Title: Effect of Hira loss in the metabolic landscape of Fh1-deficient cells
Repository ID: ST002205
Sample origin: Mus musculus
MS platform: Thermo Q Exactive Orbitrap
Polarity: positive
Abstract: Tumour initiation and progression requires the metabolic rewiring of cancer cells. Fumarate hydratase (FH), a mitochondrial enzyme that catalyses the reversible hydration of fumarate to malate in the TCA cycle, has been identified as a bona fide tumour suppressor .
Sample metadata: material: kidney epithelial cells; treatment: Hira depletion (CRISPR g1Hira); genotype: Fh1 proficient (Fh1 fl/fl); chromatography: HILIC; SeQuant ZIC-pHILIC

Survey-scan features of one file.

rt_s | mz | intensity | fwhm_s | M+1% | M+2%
501 | 247.128 | 6.0e6 | 10 | 13 | 2
504 | 104.070 | 1.7e7 | 21 | - | -
507 | 212.095 | 6.7e8 | 59 | 7 | 4
507 | 171.113 | 4.4e7 | 54 | 9 | -
507 | 194.084 | 1.3e7 | 58 | 9 | 4
507 | 166.097 | 7.6e6 | 43 | - | -
507 | 180.086 | 6.0e6 | 13 | 6 | -
507 | 143.081 | 5.9e6 | 43 | - | -
507 | 229.118 | 5.3e6 | 43 | - | -
507 | 186.124 | 4.9e6 | 100 | - | -
507 | 116.070 | 3.6e6 | 28 | - | -
513 | 234.077 | 6.7e7 | 40 | - | -
513 | 445.164 | 9.4e6 | 44 | - | -
513 | 250.051 | 6.1e6 | 41 | - | -
513 | 275.134 | 6.0e6 | 15 | 11 | -
513 | 236.073 | 3.0e6 | 39 | - | -
516 | 104.070 | 1.2e7 | 8 | - | -
517 | 112.087 | 7.8e6 | 12 | - | -
517 | 83.060 | 7.6e6 | 21 | - | -
520 | 102.055 | 4.0e7 | 6 | - | -
520 | 235.080 | 4.7e6 | 39 | - | -
520 | 602.188 | 3.2e6 | 30 | 22 | -
521 | 120.065 | 3.8e8 | 15 | 4 | -
521 | 74.060 | 2.5e7 | 6 | 4 | -
521 | 308.114 | 3.1e6 | 11 | - | -
521 | 161.092 | 3.0e6 | 16 | - | -
522 | 276.191 | 3.0e6 | 13 | - | -
522 | 331.152 | 3.0e6 | 16 | - | -
524 | 102.055 | 3.7e7 | 7 | 4 | 1
526 | 74.060 | 2.2e7 | 7 | - | -
526 | 121.069 | 1.5e7 | 8 | 2 | -
528 | 101.071 | 1.2e7 | 14 | - | -
528 | 112.087 | 7.3e6 | 8 | - | -
528 | 143.081 | 3.4e6 | 9 | - | -
529 | 280.091 | 1.8e7 | 21 | 10 | -
532 | 104.071 | 9.5e6 | 6 | - | -
533 | 126.022 | 7.3e6 | 3 | - | -
535 | 132.066 | 5.2e7 | 7 | 6 | -
535 | 104.070 | 1.0e7 | 9 | - | -
535 | 112.087 | 8.4e6 | 24 | - | -
535 | 343.153 | 4.1e6 | 9 | 14 | -
536 | 349.117 | 6.7e6 | 11 | 15 | -
537 | 101.071 | 1.3e7 | 18 | - | -
537 | 446.158 | 6.0e6 | 31 | - | -
540 | 167.048 | 6.3e6 | 13 | - | -
541 | 132.083 | 8.7e6 | 13 | - | -
542 | 126.022 | 1.3e8 | 11 | 2 | 4
542 | 90.055 | 1.1e8 | 9 | - | -
542 | 251.036 | 6.5e6 | 9 | - | -
543 | 114.066 | 7.9e6 | 16 | 6 | -
543 | 215.069 | 4.7e6 | 8 | - | -
544 | 132.077 | 1.9e9 | 16 | 0 | -
544 | 133.080 | 8.2e7 | 16 | 2 | -
544 | 133.074 | 2.0e7 | 16 | 4 | -
545 | 90.055 | 1.4e8 | 6 | 3 | 1
547 | 343.164 | 2.7e7 | 16 | 14 | 5
547 | 263.146 | 1.7e7 | 8 | 10 | -
547 | 132.072 | 1.3e7 | 14 | - | -
548 | 132.073 | 9.1e6 | 9 | - | -
548 | 104.107 | 3.8e6 | 17 | - | -
549 | 389.179 | 3.2e7 | 12 | 13 | 3
550 | 90.055 | 1.2e8 | 9 | - | -
553 | 258.110 | 1.7e9 | 17 | 9 | 1
553 | 515.212 | 3.0e7 | 9 | 18 | 4
553 | 362.083 | 2.1e7 | 14 | 11 | -
553 | 83.060 | 1.2e7 | 35 | - | -
553 | 262.102 | 1.2e7 | 10 | 18 | -
553 | 120.065 | 1.2e7 | 13 | - | -
553 | 104.107 | 7.1e6 | 8 | - | -
553 | 79.021 | 5.9e6 | 8 | - | -
553 | 361.087 | 5.9e6 | 13 | - | -
553 | 283.110 | 4.2e6 | 13 | - | -
553 | 90.091 | 3.6e6 | 32 | - | -
553 | 124.999 | 3.5e6 | 17 | - | -
555 | 284.106 | 1.5e7 | 13 | 10 | -
555 | 184.073 | 3.5e6 | 25 | - | -
556 | 469.197 | 1.5e7 | 14 | 19 | 7
556 | 258.121 | 7.3e6 | 21 | - | -
556 | 258.091 | 4.2e6 | 20 | - | -
556 | 537.194 | 3.8e6 | 9 | - | -
557 | 129.066 | 3.2e7 | 10 | 6 | -
557 | 280.091 | 9.5e6 | 14 | 8 | -
557 | 336.087 | 3.0e6 | 10 | - | -
558 | 110.071 | 5.5e6 | 8 | - | -
559 | 120.065 | 8.8e6 | 20 | - | -
559 | 110.027 | 7.2e6 | 5 | - | -
559 | 112.087 | 6.4e6 | 5 | - | -
564 | 90.055 | 1.1e7 | 12 | - | -
564 | 95.060 | 5.7e6 | 17 | 7 | -
565 | 110.027 | 1.6e7 | 8 | 2 | 5
567 | 367.164 | 1.4e7 | 21 | 15 | 5
567 | 143.081 | 4.0e6 | 28 | 8 | -
567 | 212.084 | 3.3e6 | 27 | - | -
569 | 156.077 | 1.8e8 | 22 | 7 | 1
569 | 110.071 | 1.3e7 | 16 | 6 | 2
569 | 83.060 | 6.4e6 | 8 | - | -
569 | 124.087 | 5.7e6 | 83 | - | -
569 | 144.982 | 3.1e6 | 25 | - | -
570 | 104.070 | 1.1e7 | 15 | 6 | -
570 | 112.087 | 9.0e6 | 14 | - | -
570 | 349.117 | 5.4e6 | 22 | 14 | 5
570 | 166.097 | 4.5e6 | 81 | - | -
570 | 130.050 | 4.1e6 | 5 | - | -
570 | 315.158 | 3.3e6 | 16 | 13 | 7
574 | 131.053 | 4.4e6 | 3 | - | -
577 | 83.060 | 6.7e6 | 22 | - | -
580 | 84.044 | 2.9e7 | 5 | - | -
580 | 101.071 | 2.3e7 | 31 | - | -
584 | 147.076 | 1.8e9 | 14 | 6 | 1
584 | 130.050 | 1.0e9 | 14 | 6 | 1
584 | 171.076 | 6.3e7 | 16 | 7 | -
584 | 84.044 | 4.4e7 | 10 | 5 | -
584 | 358.164 | 4.3e7 | 18 | 14 | 2
584 | 101.071 | 2.8e7 | 23 | 5 | -
584 | 102.055 | 5.0e6 | 14 | - | -
584 | 131.047 | 3.6e6 | 14 | - | -
585 | 148.080 | 9.8e7 | 10 | 2 | 1
585 | 148.073 | 1.3e7 | 15 | 5 | -
585 | 169.058 | 8.7e6 | 20 | 8 | -
587 | 147.081 | 9.7e6 | 10 | - | -
587 | 130.054 | 5.8e6 | 11 | - | -
587 | 147.084 | 4.9e6 | 15 | - | -
588 | 90.055 | 9.2e6 | 5 | - | -
588 | 133.061 | 3.9e6 | 5 | - | -
592 | 112.087 | 6.4e6 | 17 | - | -
592 | 133.061 | 6.1e6 | 8 | - | -
593 | 87.044 | 4.5e6 | 6 | - | -
594 | 90.055 | 3.2e7 | 6 | 4 | -
595 | 170.058 | 1.5e7 | 25 | 4 | -
596 | 104.070 | 4.5e7 | 9 | 4 | -
596 | 112.087 | 7.7e6 | 5 | 7 | -
596 | 86.060 | 5.6e6 | 10 | 3 | -
596 | 301.142 | 3.7e6 | 12 | - | -
597 | 90.055 | 3.2e7 | 6 | 4 | -
597 | 315.158 | 8.9e6 | 14 | 13 | 4
600 | 132.077 | 1.2e7 | 8 | - | -
602 | 112.087 | 8.5e6 | 10 | - | -
602 | 118.086 | 3.9e6 | 12 | - | -
604 | 132.077 | 1.9e7 | 6 | - | -
604 | 110.071 | 6.8e6 | 7 | - | -
607 | 251.069 | 3.2e6 | 13 | 8 | -
608 | 423.182 | 3.4e7 | 13 | 15 | 7
608 | 76.039 | 1.7e7 | 6 | 3 | -
608 | 367.164 | 1.1e7 | 15 | 13 | 6
608 | 110.071 | 7.7e6 | 12 | 6 | -
608 | 445.164 | 4.9e6 | 13 | 16 | 9
609 | 234.077 | 9.3e6 | 61 | 9 | 5
609 | 212.103 | 3.7e6 | 44 | - | -
610 | 132.077 | 5.3e7 | 5 | 4 | -
610 | 258.110 | 4.6e7 | 5 | 9 | -
610 | 112.087 | 8.6e6 | 7 | - | -
610 | 84.044 | 5.4e6 | 5 | - | -
610 | 143.081 | 3.4e6 | 48 | - | -
611 | 83.060 | 6.6e6 | 39 | - | -
611 | 270.148 | 2.9e6 | 21 | 15 | -
612 | 194.084 | 1.0e7 | 62 | 8 | -
612 | 146.165 | 4.5e6 | 60 | 11 | -
614 | 212.095 | 6.8e8 | 58 | 7 | 5
614 | 106.050 | 4.7e7 | 12 | 4 | 1
614 | 213.094 | 2.9e6 | 68 | - | -
615 | 124.087 | 4.4e6 | 33 | - | -
615 | 349.117 | 3.5e6 | 47 | 16 | 8
618 | 361.182 | 5.2e6 | 9 | 12 | -
621 | 104.070 | 1.0e7 | 10 | - | -
621 | 227.113 | 3.9e6 | 12 | 12 | -
623 | 519.178 | 2.3e7 | 29 | 22 | 8
623 | 216.063 | 9.5e6 | 10 | 7 | -
624 | 308.090 | 2.3e8 | 24 | 11 | 4
624 | 332.561 | 5.3e6 | 24 | 7 | -
625 | 664.115 | 9.6e6 | 22 | 25 | 7
626 | 102.055 | 1.4e7 | 10 | 5 | -
629 | 148.060 | 5.6e8 | 11 | 6 | 1
629 | 130.050 | 1.2e8 | 14 | 5 | 1
629 | 84.044 | 1.6e7 | 11 | 4 | -
630 | 102.055 | 1.4e7 | 8 | 5 | -
630 | 359.147 | 8.6e6 | 15 | - | -
630 | 171.076 | 8.4e6 | 13 | 8 | -
633 | 330.072 | 4.1e6 | 31 | - | -
635 | 176.103 | 2.5e7 | 10 | 6 | -
635 | 159.076 | 1.2e7 | 10 | 7 | -
637 | 104.070 | 1.0e7 | 8 | - | -
638 | 233.076 | 4.1e6 | 10 | - | -
639 | 112.087 | 7.3e6 | 14 | - | -
639 | 105.110 | 5.4e6 | 15 | 6 | -
640 | 104.107 | 9.1e7 | 15 | 0 | -
640 | 101.071 | 1.2e7 | 20 | - | -
640 | 249.108 | 9.5e6 | 9 | 10 | -
642 | 306.129 | 3.2e6 | 9 | - | -
645 | 101.071 | 1.1e7 | 22 | - | -
646 | 491.156 | 3.0e6 | 18 | 21 | -
647 | 88.039 | 3.3e6 | 10 | - | -
648 | 134.045 | 2.5e7 | 9 | 5 | -
649 | 395.160 | 4.5e7 | 43 | 14 | 4
652 | 427.105 | 7.8e6 | 30 | 14 | -
655 | 184.073 | 2.8e9 | 25 | 5 | 1
655 | 367.139 | 1.4e8 | 28 | 11 | 2
655 | 262.050 | 4.6e7 | 53 | 5 | -
655 | 125.000 | 6.4e6 | 24 | - | -
656 | 185.071 | 9.2e6 | 25 | - | -
656 | 550.205 | 5.0e6 | 15 | - | -
657 | 578.226 | 9.9e6 | 17 | 20 | -
660 | 184.080 | 1.2e7 | 35 | - | -
660 | 184.084 | 8.2e6 | 23 | - | -
660 | 428.179 | 5.5e6 | 14 | 20 | -
661 | 245.113 | 7.3e6 | 14 | 13 | -
661 | 206.055 | 6.9e6 | 38 | - | -
661 | 184.087 | 4.2e6 | 23 | - | -
663 | 83.060 | 6.1e6 | 46 | - | -
668 | 104.107 | 2.3e7 | 21 | - | -
668 | 184.067 | 1.0e7 | 10 | - | -
669 | 101.071 | 1.0e7 | 7 | - | -
675 | 131.118 | 6.8e6 | 10 | 6 | -
676 | 231.097 | 4.7e6 | 15 | 12 | -
677 | 399.144 | 1.7e7 | 17 | 17 | 5
677 | 112.087 | 6.4e6 | 15 | - | -
677 | 114.091 | 3.0e6 | 24 | - | -
678 | 122.071 | 5.8e6 | 27 | 11 | -
679 | 146.165 | 3.4e6 | 27 | 12 | -
682 | 265.111 | 4.8e7 | 24 | 12 | 5
691 | 83.060 | 9.7e6 | 20 | - | -
691 | 608.088 | 6.6e6 | 10 | 23 | 6
691 | 395.109 | 4.9e6 | 9 | 11 | -
692 | 212.043 | 7.3e7 | 8 | 4 | 1
692 | 101.071 | 2.0e7 | 34 | - | -
692 | 112.087 | 8.5e6 | 8 | - | -
692 | 423.130 | 5.8e6 | 8 | 11 | -
692 | 132.077 | 5.5e6 | 10 | - | -
692 | 79.021 | 4.5e6 | 42 | - | -
692 | 90.091 | 4.2e6 | 26 | - | -
692 | 204.087 | 3.5e6 | 10 | 10 | -
692 | 143.081 | 3.3e6 | 23 | - | -
693 | 184.066 | 3.2e6 | 16 | - | -
700 | 234.077 | 1.0e7 | 12 | 8 | -
700 | 399.144 | 8.6e6 | 7 | 15 | -
700 | 519.178 | 3.9e6 | 29 | - | -
700 | 315.158 | 3.1e6 | 12 | - | -
701 | 112.087 | 6.5e6 | 7 | 6 | -
701 | 423.182 | 4.5e6 | 30 | 14 | 9
701 | 156.077 | 4.4e6 | 9 | 8 | -
702 | 147.076 | 6.5e6 | 84 | - | -
702 | 130.050 | 4.4e6 | 20 | 6 | -
702 | 144.982 | 3.6e6 | 49 | - | -
702 | 143.081 | 3.0e6 | 82 | - | -
704 | 104.071 | 7.5e6 | 10 | 6 | -
705 | 639.123 | 4.5e6 | 5 | 25 | -
706 | 428.036 | 1.0e7 | 17 | 12 | 3
724 | 104.071 | 6.1e6 | 13 | - | -
726 | 101.071 | 1.3e7 | 50 | - | -
726 | 83.060 | 6.6e6 | 9 | 6 | -
726 | 112.087 | 4.8e6 | 10 | - | -
726 | 144.982 | 3.7e6 | 73 | - | -
726 | 79.021 | 3.7e6 | 12 | - | -
736 | 83.060 | 5.2e6 | 34 | - | -
736 | 112.087 | 4.6e6 | 16 | - | -
736 | 124.087 | 3.9e6 | 17 | - | -
737 | 104.070 | 5.2e6 | 15 | - | -
739 | 242.642 | 4.9e6 | 10 | 22 | -
742 | 405.009 | 4.0e6 | 8 | 13 | 2
742 | 422.035 | 3.7e6 | 8 | 10 | -
743 | 584.088 | 6.0e6 | 9 | 17 | 5
743 | 104.070 | 4.8e6 | 9 | - | -
751 | 104.070 | 5.3e6 | 12 | 5 | -
751 | 112.087 | 4.0e6 | 15 | - | -
757 | 194.084 | 9.0e6 | 252 | - | -
757 | 214.099 | 3.7e6 | 130 | - | -
757 | 212.105 | 3.6e6 | 92 | - | -
758 | 508.002 | 2.9e7 | 16 | 11 | 3
759 | 212.084 | 3.4e6 | 130 | - | -
765 | 203.150 | 9.3e6 | 14 | 10 | -
774 | 83.060 | 4.2e6 | 9 | - | -
774 | 124.087 | 3.0e6 | 8 | - | -
781 | 104.070 | 6.9e6 | 22 | - | -
782 | 137.071 | 5.3e7 | 13 | 8 | -
782 | 147.076 | 4.0e6 | 112 | - | -
785 | 613.158 | 5.3e6 | 9 | 26 | 9
786 | 307.083 | 4.0e6 | 10 | 23 | -
793 | 263.087 | 4.1e6 | 8 | 11 | -
796 | 357.249 | 3.6e6 | 13 | 24 | -
799 | 124.087 | 3.9e6 | 9 | - | -
800 | 101.071 | 1.5e7 | 73 | - | -
800 | 189.160 | 1.0e7 | 10 | 11 | -
800 | 104.071 | 9.4e6 | 11 | - | -
800 | 112.087 | 8.6e6 | 34 | - | -
800 | 83.060 | 6.4e6 | 29 | 4 | -
800 | 95.060 | 5.6e6 | 43 | - | -
800 | 179.128 | 4.7e6 | 12 | 16 | -
800 | 79.021 | 4.4e6 | 8 | - | -
800 | 88.076 | 3.2e6 | 111 | - | -
800 | 144.982 | 3.1e6 | 86 | - | -
800 | 90.091 | 3.1e6 | 79 | - | -
802 | 124.087 | 3.1e6 | 6 | - | -
821 | 104.070 | 5.8e6 | 18 | - | -
821 | 112.087 | 5.3e6 | 23 | - | -
821 | 83.060 | 4.6e6 | 76 | - | -
822 | 617.947 | 3.0e6 | 40 | - | -
833 | 112.087 | 7.6e6 | 11 | - | -
837 | 104.071 | 8.1e6 | 29 | - | -
837 | 124.087 | 3.3e6 | 26 | - | -
837 | 79.021 | 3.1e6 | 28 | - | -
848 | 246.181 | 9.3e6 | 15 | 12 | -
855 | 112.087 | 4.9e6 | 14 | - | -
861 | 101.071 | 6.2e6 | 5 | - | -
880 | 147.113 | 5.9e7 | 13 | 7 | 1
880 | 358.200 | 2.9e7 | 10 | 13 | 4
880 | 130.086 | 2.1e7 | 13 | 6 | -
880 | 423.182 | 7.5e6 | 33 | 19 | -
882 | 104.070 | 5.8e6 | 14 | - | -
882 | 112.087 | 5.4e6 | 28 | - | -
890 | 104.070 | 6.4e6 | 12 | - | -
896 | 112.087 | 6.9e6 | 19 | - | -
896 | 104.071 | 6.1e6 | 9 | - | -
899 | 79.021 | 3.2e6 | 15 | - | -
900 | 175.119 | 2.3e8 | 15 | 7 | -
900 | 386.206 | 2.0e7 | 13 | 14 | 4
901 | 176.116 | 3.1e6 | 15 | 7 | -
912 | 104.071 | 6.7e6 | 13 | - | -
925 | 101.071 | 1.2e7 | 72 | - | -
925 | 104.071 | 1.1e7 | 13 | 4 | -
925 | 112.087 | 1.1e7 | 29 | 5 | 17
925 | 95.060 | 6.3e6 | 30 | - | -
925 | 79.021 | 4.7e6 | 18 | - | -
925 | 83.060 | 4.6e6 | 22 | - | -
925 | 88.076 | 3.4e6 | 28 | 5 | -
925 | 144.982 | 3.2e6 | 75 | - | -
934 | 112.087 | 6.3e6 | 18 | - | -
940 | 95.060 | 3.3e6 | 5 | - | -
945 | 101.071 | 6.6e6 | 11 | - | -
945 | 104.071 | 6.5e6 | 15 | - | -
945 | 79.021 | 3.2e6 | 13 | - | -
945 | 83.060 | 3.2e6 | 12 | - | -
957 | 112.087 | 6.1e6 | 12 | - | -
959 | 101.071 | 5.8e6 | 13 | - | -
959 | 331.002 | 5.2e6 | 330 | - | -
960 | 104.071 | 6.1e6 | 21 | - | -
961 | 79.021 | 3.0e6 | 12 | - | -
971 | 329.005 | 1.6e7 | 323 | - | -
971 | 199.169 | 3.3e6 | 309 | - | -
979 | 112.087 | 8.3e6 | 30 | - | -
979 | 101.071 | 7.2e6 | 33 | - | -
979 | 104.071 | 6.8e6 | 7 | - | -
979 | 95.060 | 5.0e6 | 26 | 6 | -
979 | 79.021 | 3.8e6 | 7 | - | -
979 | 83.060 | 3.7e6 | 35 | - | -
980 | 327.008 | 1.7e7 | 323 | 10 | -
981 | 304.248 | 4.9e6 | 251 | 18 | -
987 | 445.164 | 3.1e6 | 16 | - | -
988 | 250.051 | 5.7e6 | 19 | - | -
990 | 234.077 | 2.7e7 | 36 | 8 | 4
993 | 146.165 | 1.7e7 | 21 | 7 | -
1000 | 106.972 | 3.6e6 | 7 | - | -
1001 | 212.033 | 6.7e6 | 16 | 7 | -
1002 | 128.954 | 5.2e8 | 18 | 1 | 1
1002 | 234.918 | 1.3e8 | 17 | - | -
1002 | 274.910 | 9.3e7 | 17 | - | -
1002 | 168.946 | 8.9e7 | 18 | - | -
1002 | 296.918 | 3.2e7 | 18 | 4 | 2
1002 | 424.864 | 1.9e7 | 15 | 5 | -
1002 | 252.928 | 1.8e7 | 17 | 3 | -
1002 | 464.883 | 1.7e7 | 16 | 8 | -
1002 | 208.939 | 1.5e7 | 17 | - | -
1002 | 716.829 | 9.7e6 | 15 | 12 | -
1002 | 358.892 | 7.2e6 | 15 | 5 | -
1002 | 212.936 | 7.2e6 | 18 | - | -
1002 | 592.829 | 7.0e6 | 15 | 9 | 2
1002 | 738.811 | 5.8e6 | 13 | 11 | -
1002 | 614.811 | 5.4e6 | 14 | - | -
1002 | 530.829 | 5.4e6 | 15 | - | -
1002 | 358.918 | 4.8e6 | 17 | - | -
1002 | 698.793 | 4.0e6 | 14 | - | -
1003 | 318.900 | 4.9e7 | 17 | 4 | 2
1003 | 340.882 | 4.0e7 | 15 | - | -
1003 | 402.882 | 2.7e7 | 16 | - | -
1003 | 380.874 | 2.3e7 | 15 | 5 | 2
1003 | 526.883 | 1.5e7 | 16 | 7 | 5
1003 | 486.839 | 1.1e7 | 14 | 6 | -
1003 | 552.810 | 9.9e6 | 14 | 6 | 2
1003 | 654.829 | 8.4e6 | 14 | 10 | 4
1003 | 800.811 | 7.4e6 | 14 | 14 | -
1003 | 676.811 | 5.8e6 | 14 | 8 | -
1003 | 636.792 | 4.3e6 | 14 | - | -
1004 | 380.900 | 2.1e7 | 17 | 5 | 4
1004 | 486.865 | 1.6e7 | 15 | - | -
1004 | 548.865 | 1.4e7 | 15 | 8 | 5
1004 | 694.847 | 6.0e6 | 15 | 12 | -
1004 | 610.865 | 5.7e6 | 16 | - | -
1004 | 884.794 | 4.6e6 | 13 | - | -
1004 | 822.793 | 4.4e6 | 13 | 19 | -
1004 | 106.972 | 4.3e6 | 15 | - | -
1004 | 778.829 | 3.9e6 | 14 | 12 | 6
1004 | 274.935 | 3.6e6 | 20 | - | -
1004 | 128.949 | 3.0e6 | 15 | - | -
1005 | 632.847 | 1.2e7 | 15 | 9 | 5
1005 | 570.847 | 1.0e7 | 15 | - | -
1005 | 235.921 | 3.1e6 | 18 | - | -
1006 | 446.846 | 1.8e7 | 15 | 5 | -
1006 | 105.042 | 4.2e6 | 18 | - | -
1006 | 420.867 | 3.8e6 | 14 | - | -
1006 | 658.774 | 3.6e6 | 14 | - | -
1008 | 508.847 | 8.7e6 | 15 | 7 | -
1008 | 314.902 | 7.1e6 | 17 | - | -
